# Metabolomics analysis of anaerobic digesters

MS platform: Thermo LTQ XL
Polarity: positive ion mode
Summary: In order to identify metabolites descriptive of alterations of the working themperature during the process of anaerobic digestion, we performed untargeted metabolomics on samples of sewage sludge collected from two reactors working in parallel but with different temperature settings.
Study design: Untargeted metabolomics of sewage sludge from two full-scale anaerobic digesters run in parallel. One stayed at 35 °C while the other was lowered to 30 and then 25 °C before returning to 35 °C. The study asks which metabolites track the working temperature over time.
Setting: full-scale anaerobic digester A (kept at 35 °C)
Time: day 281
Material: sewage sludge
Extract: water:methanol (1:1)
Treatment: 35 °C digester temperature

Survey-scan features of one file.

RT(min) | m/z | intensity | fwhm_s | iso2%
7.38 | 399.357 | 2.0e4 | 12 | -
7.38 | 288.117 | 1.4e4 | 46 | -
7.38 | 391.284 | 9.8e3 | 10 | -
7.39 | 325.072 | 1.3e4 | 42 | -
7.39 | 204.141 | 8.7e3 | 17 | -
7.39 | 567.329 | 7.4e3 | 16 | -
7.41 | 79.989 | 3.4e5 | 7 | -
7.41 | 652.410 | 2.9e4 | 11 | -
7.41 | 265.154 | 1.2e4 | 26 | -
7.41 | 326.066 | 1.0e4 | 33 | -
7.42 | 165.109 | 7.3e4 | 5 | -
7.42 | 753.434 | 3.8e4 | 18 | 26
7.42 | 81.987 | 2.3e4 | 21 | -
7.42 | 194.625 | 9.1e3 | 57 | -
7.44 | 737.564 | 1.4e5 | 33 | -
7.44 | 359.240 | 2.1e4 | 16 | -
7.44 | 704.503 | 1.8e4 | 13 | -
7.44 | 359.243 | 1.6e4 | 14 | -
7.44 | 359.221 | 1.5e4 | 12 | -
7.44 | 66.149 | 9.9e3 | 137 | -
7.45 | 286.107 | 1.4e4 | 15 | -
7.45 | 250.179 | 1.0e4 | 8 | -
7.47 | 459.350 | 1.2e4 | 21 | -
7.48 | 178.125 | 1.3e4 | 6 | -
7.48 | 378.320 | 1.1e4 | 20 | -
7.48 | 328.320 | 8.8e3 | 6 | -
7.50 | 359.223 | 1.5e4 | 5 | -
7.50 | 358.269 | 1.4e4 | 12 | -
7.50 | 286.121 | 1.2e4 | 8 | -
7.50 | 306.263 | 1.0e4 | 27 | -
7.51 | 79.989 | 4.1e5 | 11 | -
7.51 | 199.180 | 1.3e4 | 15 | -
7.51 | 303.141 | 7.5e3 | 7 | -
7.51 | 232.190 | 7.4e3 | 5 | -
7.53 | 64.015 | 2.7e5 | 55 | -
7.53 | 463.302 | 1.8e4 | 20 | -
7.57 | 696.437 | 2.2e4 | 17 | -
7.57 | 197.164 | 1.5e4 | 18 | -
7.57 | 81.044 | 1.1e4 | 45 | -
7.57 | 260.221 | 1.1e4 | 15 | -
7.59 | 60.044 | 3.9e5 | 14 | -
7.59 | 120.965 | 2.2e4 | 17 | -
7.59 | 739.570 | 1.4e4 | 8 | -
7.59 | 289.096 | 1.3e4 | 13 | -
7.59 | 83.060 | 1.2e4 | 28 | -
7.59 | 56.049 | 7.1e3 | 4 | -
7.60 | 64.015 | 2.7e5 | 4 | -
7.60 | 178.125 | 1.5e4 | 4 | -
7.60 | 380.254 | 1.3e4 | 6 | -
7.62 | 246.206 | 1.6e5 | 29 | -
7.62 | 111.091 | 1.2e4 | 10 | -
7.62 | 166.112 | 8.0e3 | 22 | -
7.65 | 105.042 | 1.1e4 | 15 | -
7.65 | 328.320 | 8.8e3 | 16 | -
7.65 | 668.405 | 8.2e3 | 13 | -
7.65 | 526.429 | 7.1e3 | 11 | -
7.66 | 287.116 | 1.1e5 | 25 | -
7.66 | 161.107 | 3.7e4 | 7 | -
7.66 | 155.154 | 3.3e4 | 18 | -
7.66 | 247.209 | 2.4e4 | 16 | -
7.66 | 144.080 | 2.2e4 | 4 | -
7.66 | 344.254 | 2.0e4 | 22 | -
7.66 | 81.987 | 2.0e4 | 12 | -
7.66 | 146.094 | 1.8e4 | 4 | -
7.66 | 96.921 | 1.1e4 | 30 | -
7.66 | 82.970 | 8.8e3 | 62 | -
7.68 | 325.072 | 1.5e4 | 9 | -
7.68 | 111.091 | 9.9e3 | 34 | -
7.68 | 122.096 | 8.9e3 | 7 | -
7.68 | 330.336 | 8.7e3 | 30 | -
7.68 | 102.067 | 7.2e3 | 12 | -
7.68 | 111.066 | 7.2e3 | 20 | -
7.68 | 114.892 | 7.1e3 | 8 | -
7.69 | 391.284 | 8.6e3 | 15 | -
7.71 | 114.091 | 1.7e4 | 31 | -
7.71 | 370.179 | 1.2e4 | 4 | -
7.71 | 286.105 | 1.2e4 | 24 | -
7.71 | 398.002 | 1.1e4 | 22 | -
7.71 | 146.980 | 1.1e4 | 43 | -
7.71 | 411.321 | 1.1e4 | 30 | -
7.71 | 164.140 | 9.6e3 | 22 | -
7.71 | 164.117 | 9.3e3 | 4 | -
7.71 | 109.076 | 8.6e3 | 14 | -
7.72 | 389.713 | 1.5e4 | 19 | -
7.72 | 379.750 | 1.1e4 | 11 | -
7.72 | 482.404 | 8.2e3 | 7 | -
7.74 | 507.328 | 8.5e3 | 12 | -
7.75 | 170.128 | 1.5e4 | 15 | -
7.75 | 503.376 | 8.1e3 | 25 | -
7.75 | 155.087 | 7.3e3 | 10 | -
7.77 | 165.109 | 1.5e5 | 22 | -
7.77 | 379.248 | 2.2e4 | 13 | -
7.77 | 740.463 | 1.4e4 | 13 | -
7.77 | 124.086 | 1.3e4 | 20 | -
7.77 | 761.393 | 9.3e3 | 10 | -
7.77 | 189.032 | 8.7e3 | 12 | -
7.80 | 118.086 | 5.4e4 | 17 | -
7.80 | 104.992 | 1.9e4 | 38 | -
7.80 | 218.033 | 7.3e3 | 9 | -
7.81 | 60.044 | 4.0e5 | 11 | -
